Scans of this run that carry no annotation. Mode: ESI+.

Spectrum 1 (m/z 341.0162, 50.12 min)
strong (>30%): 325.0723
medium (5-30%): 267.2771 285.3399 327.0894
weak (<5%): 85.1182 95.0724 103.0733 109.1499 111.0815 123.0683 125.0818 137.1354 323.3888

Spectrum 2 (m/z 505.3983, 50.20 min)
strong (>30%): 236.2208 487.6504
medium (5-30%): 237.2175 277.2603 321.2675 364.3617 380.7748 417.3882 424.6941 425.4458 445.5209 447.3652 464.3926 486.5236 488.4266
weak (<5%): 120.9961 125.0753 165.0483 184.1962 245.2533 258.7732 265.2337 323.3672 351.4342 376.3889 379.4591 403.6919 405.6579 412.7832 429.4736 443.5295 455.9592 459.4902 460.6636 473.6714 478.0221

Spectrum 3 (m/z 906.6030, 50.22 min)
strong (>30%): 283.2389 341.3649 429.3024 604.5986 607.7202 627.5292 651.6517 725.7230 734.5845 735.6230 761.8653 789.7191 820.5548 831.7894 846.6008 847.6836 848.7162 874.7564 888.7092
medium (5-30%): 279.9275 485.4656 486.5808 593.9062 603.6452 606.7350 609.6102 623.5188 628.6619 707.5338 788.7696 807.7062 815.6023 826.8124 861.7964 863.6364 870.5151

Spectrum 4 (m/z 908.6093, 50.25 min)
strong (>30%): 262.0501
medium (5-30%): 184.0730 202.9768 244.0397 283.2636 309.2785
weak (<5%): 102.0584 135.0482 184.9664 215.7517 241.0265 453.9783 462.4803 488.4055 629.6525 632.9145 660.1622 662.6475 709.9903 722.4420 845.5555

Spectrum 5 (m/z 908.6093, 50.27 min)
strong (>30%): 262.1241 649.7316 651.7316
medium (5-30%): 283.2197 309.3417 313.3772 357.2681 515.9518 522.4414 602.2673 625.5553 627.7703 723.7556 736.7703 807.0377 813.3777 848.5880 850.8126 872.6547 873.9456 874.6497 876.8787 890.7686 891.8554
weak (<5%): 255.1053 262.9115 300.0293 385.4531 430.3875 487.0629 605.6309 653.7439 671.1572 781.8117 791.8239 828.0396

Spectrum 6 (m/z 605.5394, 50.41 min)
strong (>30%): 263.1801 264.2138 265.2455 267.2591 268.2328 319.2540 320.3369 321.3226 530.5899 531.6661 587.5759
medium (5-30%): 133.1044 135.0212 137.0707 138.0923 149.0785 150.1234 151.0723 161.1506 162.0469 163.1276 164.1632 165.1541 175.0860 176.1270 177.0900 189.2000 245.1915 246.2165 249.2271 250.2504 259.2493 269.1705 547.4794 548.6011 549.5933

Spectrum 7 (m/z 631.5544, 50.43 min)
strong (>30%): 163.1256 289.2741 290.2558 343.3683 345.3050 346.3824 347.4098 613.6468
medium (5-30%): 131.0805 144.9976 147.0745 149.0399 156.0542 159.0519 162.2042 164.1006 173.1861 174.1151 175.1307 176.1602 177.1877 187.1064 194.1747 201.1642 268.2604 271.3034 272.2355 291.3174 307.3486 344.3423 539.7808 556.7003 557.6200 574.6613 612.7217 614.5521

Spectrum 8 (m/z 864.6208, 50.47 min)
strong (>30%): 679.6646 806.6939
medium (5-30%): 184.0881 540.5684 568.4642 653.6980 804.7074 829.8343
weak (<5%): 309.2990 311.3599 325.3605 397.3450 524.3675 525.4529 526.5655 554.3589 560.4448 608.3692 680.8717 681.6675 702.8629 728.7393 734.1722 766.7383 777.7125 805.6729 832.8325 846.1044 846.7695

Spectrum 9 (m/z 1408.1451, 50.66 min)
strong (>30%): 703.8022 704.7209 886.8044 887.7928
medium (5-30%): 705.6895 888.7665
weak (<5%): 367.1948 685.7583 686.7529 717.7624 718.7732 807.9189

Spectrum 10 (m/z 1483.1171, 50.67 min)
strong (>30%): 703.6659 780.6353 963.6978
medium (5-30%): 794.6869
weak (<5%): 685.6892 717.7161 781.2371 883.7954 886.6877 904.6121 1424.1984

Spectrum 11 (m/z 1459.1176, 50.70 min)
strong (>30%): 703.7264 756.7532 939.7694
medium (5-30%): 770.7671
weak (<5%): 685.6907 717.8024 859.9021 880.8230 886.8480 1400.2861

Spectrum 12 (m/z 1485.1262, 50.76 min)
strong (>30%): 703.7195 781.7528 782.7148 964.8678 965.8033
medium (5-30%): 704.7294 705.7296 780.6915 796.7928 963.7599
weak (<5%): 685.8187 717.7560 783.6493 794.7839 795.7417 867.9276 885.0757 885.8435 886.8311 1426.3278

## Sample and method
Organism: Papio anubis
Mass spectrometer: LTQ Orbitrap Velos (Thermo Scientific)
Preparation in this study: Lipid extraction from fetal left ventricle tissue; nanoACQUITY UPLC HSS T3 reverse-phase column, positive ESI, LTQ Orbitrap Velos, m/z 200-2000.
Run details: material: fetal cardiac tissue
Data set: MetaboLights MTBLS426 - GNPS Sexual dimorphism in the fetal cardiac response to maternal nutrient restriction.
